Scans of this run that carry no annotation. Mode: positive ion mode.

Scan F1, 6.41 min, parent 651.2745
1. 176.9927 [56]
2. 195.0941 [40]
3. 283.0184 [967]
4. 335.2188 [62]
5. 349.0874 [61]
6. 373.2333 [58]
7. 391.2443 [999]
8. 407.2573 [47]
9. 409.2563 [122]
10. 471.2045 [79]
11. 651.2741 [306]

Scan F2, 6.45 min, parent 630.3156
1. 109.1013 [142]
2. 155.1072 [50]
3. 173.1171 [312]
4. 229.1429 [999]
5. 277.2161 [89]
6. 351.2515 [100]
7. 437.1455 [61]
8. 455.1598 [124]

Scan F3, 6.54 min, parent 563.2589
1. 195.0023 [358]
2. 204.1345 [41]
3. 335.2188 [79]
4. 391.2448 [999]
5. 409.2547 [131]
6. 423.1369 [57]
7. 563.2587 [346]

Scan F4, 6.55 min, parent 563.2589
1. 115.0928 [41]
2. 195.0024 [375]
3. 335.2196 [61]
4. 391.2441 [999]
5. 409.2530 [90]
6. 563.2577 [397]

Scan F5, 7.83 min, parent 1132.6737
1. 263.2358 [59]
2. 306.2778 [62]
3. 337.2729 [999]
4. 460.2812 [205]
5. 478.2921 [342]

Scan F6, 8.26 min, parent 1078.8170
1. 99.0807 [46]
2. 101.0961 [97]
3. 115.0754 [55]
4. 115.1117 [736]
5. 117.0909 [385]
6. 173.1533 [999]
7. 175.1324 [81]
8. 231.1952 [91]
9. 233.1750 [41]
10. 745.5220 [57]
11. 1078.8112 [46]

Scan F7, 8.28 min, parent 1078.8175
1. 99.0808 [41]
2. 101.0963 [118]
3. 115.1118 [777]
4. 117.0910 [428]
5. 173.1533 [999]
6. 175.1326 [78]
7. 231.1947 [111]
8. 233.1744 [40]
9. 1078.8042 [42]

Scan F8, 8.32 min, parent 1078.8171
1. 97.1014 [43]
2. 101.0961 [138]
3. 115.0753 [57]
4. 115.1118 [694]
5. 117.0910 [420]
6. 173.1533 [999]
7. 175.1325 [68]
8. 231.1953 [125]
9. 1078.8049 [48]

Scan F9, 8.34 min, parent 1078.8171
1. 97.1016 [43]
2. 101.0962 [114]
3. 115.1118 [713]
4. 117.0910 [362]
5. 173.1532 [999]
6. 175.1327 [70]
7. 231.1953 [91]
8. 233.1740 [49]
9. 1078.8047 [51]

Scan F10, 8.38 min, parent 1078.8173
1. 97.1014 [41]
2. 99.0806 [42]
3. 101.0964 [110]
4. 115.0754 [46]
5. 115.1118 [797]
6. 117.0910 [429]
7. 173.1532 [999]
8. 175.1320 [92]
9. 231.1944 [92]
10. 233.1734 [41]

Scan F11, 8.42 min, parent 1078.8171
1. 101.0963 [97]
2. 115.0754 [42]
3. 115.1118 [719]
4. 117.0910 [435]
5. 173.1533 [999]
6. 175.1326 [63]
7. 231.1949 [95]
8. 233.1745 [49]

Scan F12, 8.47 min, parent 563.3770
1. 131.1069 [43]
2. 177.0880 [997]
3. 193.1197 [115]
4. 207.0985 [999]
5. 223.1297 [527]
6. 253.1402 [659]
7. 283.1505 [214]
8. 329.1901 [130]

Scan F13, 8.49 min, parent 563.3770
1. 59.0497 [61]
2. 127.8340 [71]
3. 177.0881 [985]
4. 193.1185 [82]
5. 207.0983 [999]
6. 223.1294 [421]
7. 253.1402 [675]
8. 283.1507 [162]
9. 368.1694 [71]
10. 369.2276 [93]
11. 425.8882 [87]

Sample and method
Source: Clivia miniata
MS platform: Orbitrap Fusion
Study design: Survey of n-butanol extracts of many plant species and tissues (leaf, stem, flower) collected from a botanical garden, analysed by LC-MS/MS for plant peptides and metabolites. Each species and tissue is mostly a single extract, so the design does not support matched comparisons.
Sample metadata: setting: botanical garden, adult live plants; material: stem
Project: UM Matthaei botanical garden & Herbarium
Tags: Plant peptides
